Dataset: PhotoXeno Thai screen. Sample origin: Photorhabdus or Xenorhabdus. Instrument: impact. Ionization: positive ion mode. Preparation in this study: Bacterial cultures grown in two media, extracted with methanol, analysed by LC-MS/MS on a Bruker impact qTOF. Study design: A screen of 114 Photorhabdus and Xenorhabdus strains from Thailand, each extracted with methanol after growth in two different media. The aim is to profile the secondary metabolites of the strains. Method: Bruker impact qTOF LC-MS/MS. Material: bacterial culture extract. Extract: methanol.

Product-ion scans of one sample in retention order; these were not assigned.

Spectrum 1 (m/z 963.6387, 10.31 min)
# Mass  height
608.3768  100
609.3800  33
133.0850  26
177.1126  11
117.0899  8
124.0801  8
102.0662  6
115.0743  6
146.0926  5
610.3837  4
168.1061  3
166.0907  3
232.1268  3
188.1039  3

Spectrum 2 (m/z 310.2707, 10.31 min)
# Mass  height
136.9738  100
306.2328  25
189.9243  22
170.0505  20
97.0968  19
282.1410  19
267.0593  17
195.0983  16
154.9816  15
179.0815  15
95.0832  14
163.1458  14
175.0364  14
109.0227  14

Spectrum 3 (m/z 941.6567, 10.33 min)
# Mass  height
133.0853  100
177.1120  50
117.0903  45
124.0802  34
146.0932  27
166.0900  25
102.0667  21
144.0762  18
115.0742  17
99.0792  15
188.1020  15
221.1376  14
210.1150  13
586.3950  12

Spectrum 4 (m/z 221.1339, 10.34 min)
# Mass  height
191.0844  100
192.0915  34
165.0706  13
96.0852  11
134.9754  10
115.0535  9
156.0928  9
134.9568  8
189.0676  8
193.0952  8
126.9666  7
203.0851  7
190.0739  7
217.0985  7

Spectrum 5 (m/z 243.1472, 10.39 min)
# Mass  height
120.0788  100
168.9188  31
105.0696  27
154.0729  21
192.0929  17
147.0430  17
165.0702  17
203.9821  17
129.0375  16
102.9280  15
102.9672  15
131.0478  15
191.0849  15
103.0511  15

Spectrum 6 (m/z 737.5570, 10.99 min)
# Mass  height
133.0851  100
102.0664  56
380.2764  53
124.0797  47
177.1121  37
146.0930  27
117.0902  25
144.0760  18
155.0985  14
166.0897  13
168.1063  12
115.0745  11
381.2796  11
221.1378  10

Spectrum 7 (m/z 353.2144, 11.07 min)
# Mass  height
132.1013  100
127.0343  16
142.9426  16
191.1829  16
205.0989  15
101.1143  13
174.9090  13
107.0853  12
101.0015  12
109.9677  12
123.0939  12
163.0252  12
121.0998  11
314.1817  11

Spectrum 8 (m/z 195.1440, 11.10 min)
# Mass  height
135.0427  100
124.1102  54
164.1057  35
107.0493  33
154.0722  32
169.1327  29
98.0587  23
191.0862  23
108.0194  22
129.0677  22
189.0704  21
117.0684  21
133.9585  21
135.1164  21

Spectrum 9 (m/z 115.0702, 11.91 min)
# Mass  height
114.1267  100
